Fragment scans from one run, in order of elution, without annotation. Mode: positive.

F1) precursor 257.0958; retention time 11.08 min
146.0916 79
186.8997 85
189.0883 71
189.1649 72
221.8483 66
230.1057 95
239.1482 69
255.1533 71
257.0996 999

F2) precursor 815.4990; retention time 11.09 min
123.0783 82
129.9867 100
136.0036 88
149.0947 94
158.9626 144
159.9645 88
200.9666 82
226.9499 262
238.9106 86
265.9582 209
271.0840 101
280.8940 96
291.2212 103
334.9809 86
362.9307 78
389.8788 88
414.3662 78
419.2177 80
430.9152 88
440.9353 92
442.8682 136
466.7978 88
472.9413 88
581.9600 96
608.9078 82
643.5804 78
648.8068 82
651.7505 90
681.1647 80
723.0177 78
734.3971 78
788.6984 109
801.3926 84
811.5707 144
813.6667 88
815.5087 999

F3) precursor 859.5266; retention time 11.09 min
226.9519 999
242.2850 335
252.8756 289
265.9621 494
294.9454 244
315.2205 227
353.8053 318
366.9038 244
367.1402 306
388.8539 250
428.8614 261
430.9105 233
432.0823 284
438.4983 965
441.2940 386
442.2939 409
450.0426 227
494.5701 323
495.5881 477
507.8701 227
529.0236 255
577.5128 272
592.8181 335
655.8829 227
660.8366 233
693.4056 261
693.4685 261
721.8622 233
725.4387 250
791.7308 250
796.7341 244
855.6160 233
856.7737 278
857.4948 460
857.5689 250
857.6510 250

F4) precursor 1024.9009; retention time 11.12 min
158.0246 107
158.9669 91
198.9318 74
226.9508 218
320.9425 78
365.9285 73
381.0170 71
397.2469 74
399.1772 76
411.1798 73
420.8739 71
430.9037 76
440.5216 87
442.8683 74
444.8684 76
470.0674 96
494.5659 999
494.6758 69
495.5677 385
496.5654 80
498.3124 71
538.9071 73
609.8119 73
643.4845 78
645.9304 93
668.0499 80
708.9740 85
716.8657 82
720.8466 76
870.7599 78
891.6215 145
895.2444 74
906.8258 76
934.7303 71
940.8192 73
958.2923 84

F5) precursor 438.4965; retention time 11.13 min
127.1142 60
184.8864 48
214.2514 58
242.2833 65
285.0895 44
300.9716 47
301.2099 51
322.8819 49
327.1626 55
331.1636 46
367.1406 63
393.2035 47
395.2228 51
406.2029 42
407.2184 64
436.2174 43
436.2506 40
438.5016 999

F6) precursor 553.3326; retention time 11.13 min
149.0171 80
155.0663 90
162.1292 94
200.1015 87
213.1981 71
226.9495 98
256.2707 87
281.9359 80
284.2701 87
287.1480 83
311.2930 92
371.2287 75
385.1896 73
414.2086 85
421.8998 83
442.9566 75
452.2244 73
465.2480 78
471.2034 73
472.2192 90
481.2538 76
482.2588 83
494.5612 75
497.2802 348
498.2813 179
509.3923 80
511.2852 92
517.3065 112
532.5549 83
550.4645 73
550.6262 350
551.3516 999
551.5624 89
551.6318 121
551.6650 156
551.8173 78

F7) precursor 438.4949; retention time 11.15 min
127.1185 43
165.0539 47
184.8897 64
185.8969 44
228.2705 42
242.2781 46
245.9418 40
265.9634 43
270.3143 48
300.9850 60
331.1956 54
371.1508 59
388.1399 46
389.8475 41
395.2459 47
416.9792 41
419.3275 46
421.3719 52
435.1697 47
436.2362 49
438.5010 999

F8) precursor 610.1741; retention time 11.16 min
134.0180 249
147.0645 370
158.9633 458
200.9523 249
208.0362 224
209.0076 283
221.0860 390
226.9470 356
267.0005 673
268.9775 244
269.0118 229
270.9822 224
281.0498 239
282.0568 249
282.3152 482
282.9557 229
285.0036 317
286.0209 229
294.9521 224
299.0522 234
355.0721 999
356.0715 356
357.0661 356
362.9242 268
371.0951 327
413.2646 229
463.2694 268
520.5655 224
525.2990 263
573.8401 249
577.1394 234
606.3513 292
607.3319 239
608.3736 473
608.6670 531
610.1817 770

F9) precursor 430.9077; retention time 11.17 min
122.0932 44
127.1500 41
129.9912 39
158.9634 199
160.9679 38
177.1105 39
184.8870 87
197.9672 43
198.9626 40
202.9662 36
226.7725 41
226.8587 43
226.9520 999
227.9625 95
230.0693 43
239.1444 39
260.2332 45
281.2475 39
294.9419 39
297.8407 38
320.8746 44
345.1545 56
361.0977 45
362.2256 36
362.9242 60
383.3382 45
384.3244 51
397.7388 44
415.2540 92
416.2561 51
427.7243 56
428.2500 147
428.3025 43
429.0219 45
429.1703 122
429.3132 230

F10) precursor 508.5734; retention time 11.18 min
135.0014 61
144.0396 54
146.1517 57
158.9591 59
159.0520 50
171.0630 52
172.1110 54
226.9472 72
239.9577 48
246.1104 61
247.2044 60
292.7856 57
304.9656 111
306.8973 87
367.2202 55
381.1878 128
416.7111 64
437.2103 50
437.2406 89
438.2340 63
439.1491 69
440.1581 50
441.3071 74
442.2999 84
450.5112 59
453.7869 97
460.2330 48
463.3424 63
469.3296 78
470.3397 101
471.3366 59
506.3461 67
508.5804 999

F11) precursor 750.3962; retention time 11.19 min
158.9664 53
183.0396 66
226.9505 126
227.1996 54
251.0905 49
271.1232 51
285.1260 72
303.2094 62
362.9304 60
430.9092 53
432.9307 57
469.9204 54
487.1876 51
521.2092 60
566.3271 53
600.0164 72
683.4313 90
693.3531 89
695.3192 53
695.3540 72
705.7975 56
706.4163 57
708.3311 51
709.3763 999
710.3868 552
710.6069 56
711.3761 528
711.9551 50
712.3717 284
712.5394 61
746.8478 106
746.9254 49
747.8481 160
747.9144 62
748.8508 104
750.4038 92

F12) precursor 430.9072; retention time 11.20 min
109.0654 48
123.1182 72
144.8148 45
149.0195 45
158.9639 205
160.9580 49
172.1217 61
180.9643 69
226.9509 999
229.0745 54
230.9853 52
252.8792 79
265.9576 52
286.9947 46
293.9621 55
294.9398 137
295.1372 54
295.9413 49
311.2968 45
351.0967 49
360.1042 53
362.9219 41
384.3307 82
385.3381 52
388.8663 57
397.2315 59
399.3645 41
415.2453 122
428.2191 47
428.2908 49
428.3467 41
429.1174 53
429.1794 88
429.3176 372

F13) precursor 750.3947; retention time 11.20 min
120.9963 47
135.0039 33
223.0150 31
226.9534 70
227.2032 46
229.1137 39
265.9671 35
306.9016 35
321.1675 40
333.0658 31
371.1673 30
392.9312 42
412.9013 31
421.1439 33
421.8916 30
427.2723 35
441.2909 38
476.2719 33
531.0862 31
543.9510 34
548.9712 31
684.4366 46
693.3476 54
694.3362 73
695.3517 38
704.4086 35
704.5513 31
709.3810 999
710.3852 374
711.3788 489
712.3774 252
713.3879 47
714.4080 31
746.8495 112
747.8628 150
748.8458 70

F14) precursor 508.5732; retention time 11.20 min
126.1132 63
169.0491 71
177.1108 74
201.0825 56
226.9509 123
254.2821 129
256.3058 68
265.9671 56
269.9713 62
282.3238 84
307.8926 84
308.8958 68
319.9203 60
324.8914 59
362.9121 71
371.1660 72
421.2046 60
421.2787 66
430.9086 56
434.9421 78
437.2252 153
438.2400 56
438.5067 60
441.2993 57
442.3082 62
447.8207 59
450.4982 83
450.7950 57
466.4883 65
469.3327 116
500.3321 63
505.8140 62
506.1945 56
508.5798 999

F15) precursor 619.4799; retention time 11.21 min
121.0707 121
129.9914 170
138.0270 107
167.1010 103
173.0735 138
194.1259 145
195.1297 101
201.0684 101
211.0572 134
226.9532 180
235.1304 999
236.1358 151
239.2617 96
264.9294 126
275.2158 121
291.1948 436
292.1984 163
292.2278 103
293.2088 105
294.2454 90
303.2563 88
304.2691 182
309.2737 92
334.2822 96
346.9878 88
393.2232 92
402.1416 90
407.2771 111
414.7191 94
417.9192 109
475.4143 205
491.2430 105
523.3857 205
524.2694 90
573.4979 128
574.4182 94

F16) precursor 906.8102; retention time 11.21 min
158.9663 102
164.0177 82
191.1357 107
216.9283 82
226.9511 999
227.9583 188
228.9601 104
230.1196 96
246.1295 86
257.0679 88
313.2697 100
320.9464 88
362.9264 301
407.0940 90
430.9142 137
431.9297 111
438.1942 96
455.3292 100
469.3229 154
489.5150 88
494.5663 164
495.5532 102
537.1995 96
566.8830 131
596.9790 88
631.8201 125
634.8719 432
635.8851 156
641.8151 88
702.8613 297
741.9197 117
770.8579 104
802.0471 100
839.8344 86
903.5680 225
904.5575 381

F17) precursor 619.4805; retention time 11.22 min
121.0636 105
173.0801 72
177.1112 47
193.1197 49
197.9791 48
207.1022 94
209.1149 70
216.0035 48
226.9513 89
235.1313 999
236.1339 133
255.2845 46
282.1539 51
291.1926 217
292.1956 62
293.2082 213
303.2648 42
304.2736 127
305.2808 48
321.2779 51
333.2902 60
362.9287 71
407.2698 43
407.3520 43
411.2780 49
415.2959 53
475.4098 182
476.4132 85
506.3867 56
555.9705 42
573.4798 56
584.8848 56
616.3471 59
617.3544 65
617.4504 86
617.5967 52

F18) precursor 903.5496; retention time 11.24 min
158.9605 111
190.1358 89
226.9511 999
227.1992 91
243.9305 84
262.9802 97
265.9656 225
285.1036 113
305.9825 82
309.1379 105
362.9266 262
394.2233 87
394.2549 84
422.8498 82
427.8707 91
430.9169 317
455.3151 132
469.3257 126
505.3766 95
528.9155 84
566.8900 220
573.1751 82
588.3460 99
594.9057 89
615.4595 95
634.8776 253
635.8734 97
646.7675 82
657.3999 87
700.0958 97
702.8636 260
708.7061 84
765.9998 82
770.8485 286
770.9780 99
799.4864 87

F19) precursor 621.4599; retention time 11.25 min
121.0640 240
195.9483 250
197.9931 284
222.1543 245
223.1379 245
226.9513 362
233.1810 279
235.1281 769
243.9366 274
260.0864 225
265.9655 426
284.2874 264
291.1935 612
304.2760 245
305.2810 230
321.2823 240
337.1943 348
350.9780 235
405.1454 274
407.2711 304
408.2777 314
420.7935 245
424.2382 230
430.2197 250
436.9460 240
464.5186 406
475.4039 318
492.3692 230
493.5668 250
546.3871 245
547.3981 999
548.3965 299
585.3708 240
603.4578 358
604.4561 328
619.4023 588

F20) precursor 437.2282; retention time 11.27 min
111.0405 50
132.9856 62
165.0158 55
184.8907 189
216.9224 61
226.9462 64
235.8688 69
240.9362 51
242.2932 73
278.2518 51
282.7619 48
294.9114 51
301.9702 61
320.8683 75
350.1983 73
351.1674 83
363.4316 57
371.1578 55
400.2199 50
434.2822 54
435.2227 54
437.2345 999

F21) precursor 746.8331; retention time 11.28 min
149.0948 13
158.9743 17
226.9502 46
231.1032 14
245.1094 13
249.1581 14
252.8854 16
265.9650 15
270.9822 30
279.0924 16
336.9291 14
353.1694 13
421.2172 13
430.9214 18
495.5596 14
521.2170 14
541.0210 13
541.9149 16
594.8798 14
631.4184 20
653.3290 20
654.3119 20
677.2385 13
677.7825 15
683.4321 21
691.4054 14
693.3495 38
694.3423 14
708.9002 14
709.3795 999
710.3822 308
711.3746 134
743.4122 28
743.5707 17
744.8295 61
746.8414 93

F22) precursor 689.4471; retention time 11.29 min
158.9590 112
200.9523 95
223.1290 140
226.9451 86
240.0925 77
267.1276 99
281.1306 79
301.2140 140
303.3167 88
314.2704 77
323.1865 99
351.2453 84
352.8847 83
365.2407 101
368.2964 90
375.2442 103
387.2151 103
397.2110 86
407.2751 162
407.7802 90
463.3380 107
507.3788 79
607.3712 86
621.4692 999
622.4752 294
623.4711 250
643.4561 185
644.4426 162
644.5195 105
673.4515 83
686.0767 86
686.3791 103
686.4358 184
687.3851 110
687.4615 125
687.5250 107

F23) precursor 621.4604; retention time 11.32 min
121.0624 32
137.0582 38
138.0278 26
149.0958 55
166.0970 38
194.1285 27
207.1000 259
208.1055 34
211.0555 48
235.1304 999
236.1343 174
264.2037 27
275.1979 24
291.1905 160
292.1988 105
293.2062 108
294.2082 31
295.1468 32
304.2733 92
305.2836 32
321.2751 42
365.2321 26
407.2702 52
421.2912 25
447.3762 94
448.3797 25
475.4123 56
476.4102 57
477.3592 36
510.3539 40
573.4862 61
574.4930 31
603.4694 30
619.4015 59
619.4890 116
621.4689 808

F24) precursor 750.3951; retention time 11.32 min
158.9643 14
320.8560 11
430.9165 11
548.1922 11
631.4294 16
653.3181 27
654.3348 11
655.3178 16
656.3277 13
693.3448 52
694.3477 30
695.3470 32
696.3406 18
709.3792 999
710.3822 549
711.3799 565
712.3816 194
713.3805 40
746.8395 33
747.8480 25

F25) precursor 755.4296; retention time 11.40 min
129.9867 17
180.0904 18
214.9606 15
226.9517 48
227.9560 19
325.2046 19
362.9284 23
469.9140 17
471.2870 15
472.1501 19
498.9456 16
524.8271 15
554.9229 19
621.4513 20
654.3166 16
655.3231 28
656.3310 17
694.3515 43
695.3508 110
695.4278 16
696.3491 70
709.3757 23
710.3833 393
710.5412 18
711.3824 999
711.5213 21
711.7643 17
711.8947 18
712.3843 555
713.3891 189
714.2605 17
714.4008 31
715.3879 16
751.4547 22
752.4423 29
753.3957 21

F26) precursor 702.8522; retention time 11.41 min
122.0957 145
133.1052 88
158.9633 407
217.1104 81
226.9523 999
227.0489 95
257.0649 72
265.9690 103
289.1130 99
304.1223 72
313.1644 72
345.1562 171
345.2035 83
362.9260 398
364.9286 78
401.9394 83
430.9137 682
431.9125 209
451.3450 81
475.3129 117
495.2747 97
495.5582 78
498.8965 265
498.9410 83
517.2980 74
557.1207 85
566.8919 198
628.5482 88
670.9301 85
682.7774 72
698.9820 182
699.3924 134
699.4647 88
699.5029 143
699.7567 99
700.6863 74

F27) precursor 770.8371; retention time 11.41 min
158.9616 308
165.0160 86
191.9954 79
221.1408 93
226.9528 999
227.0001 86
228.9573 229
294.9392 108
313.1749 73
319.2375 84
320.8683 82
339.2462 75
350.8584 84
356.9202 77
362.9306 313
366.0968 79
366.9885 88
421.1647 77
430.9135 576
473.0808 90
498.9015 257
502.4316 81
519.5366 77
528.5030 79
566.8849 445
567.8926 108
605.4844 73
608.0058 82
612.4553 73
632.8218 82
637.0897 73
683.4329 73
701.3886 105
702.8656 99
707.5082 90
768.7125 90

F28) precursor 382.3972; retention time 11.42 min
151.0358 600
158.9645 999
216.9227 899
226.9469 816
232.0940 633
276.9291 633
299.1447 733
315.1611 616
324.3430 583
334.2170 849
337.8472 666
339.1875 783
340.3431 633
379.2134 816
380.2071 533

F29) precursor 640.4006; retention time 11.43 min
129.9870 490
132.9848 381
137.1400 454
162.0179 436
188.0803 418
195.1355 472
199.1315 363
200.9585 418
217.1925 372
226.9571 445
229.0823 681
243.1257 518
273.1563 490
281.2472 372
303.1027 381
311.2864 372
331.1918 899
332.1914 463
340.8941 400
354.9001 463
362.9285 463
364.9228 418
368.8629 418
421.1647 409
436.8874 391
469.3134 436
555.3135 427
569.3193 999
569.3640 436
569.4437 554
570.4498 363
573.8464 463
593.2964 381
617.4205 381
637.3510 436
638.5185 418

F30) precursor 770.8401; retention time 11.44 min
108.0452 83
158.9641 327
226.9515 999
227.9523 75
229.0806 89
252.1960 104
262.0767 91
322.3136 91
325.1319 83
355.1473 91
357.1192 104
362.9245 156
363.9295 89
369.2450 77
379.9149 93
386.1826 104
388.2779 77
430.9165 238
441.7679 73
472.9030 73
495.9832 83
496.5862 108
498.8952 280
500.0384 79
515.2941 77
529.0151 89
537.9195 79
566.8903 209
600.8759 73
627.5601 104
634.9359 81
651.5329 75
665.0088 83
685.3745 89
702.8690 128
744.5895 77

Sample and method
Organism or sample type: Cyanobacteria
Acquired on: maXis
Preparation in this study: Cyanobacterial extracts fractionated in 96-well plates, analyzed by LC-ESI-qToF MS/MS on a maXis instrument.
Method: LC-ESI-qToF MS/MS, maXis
Title: Cyanobacteria
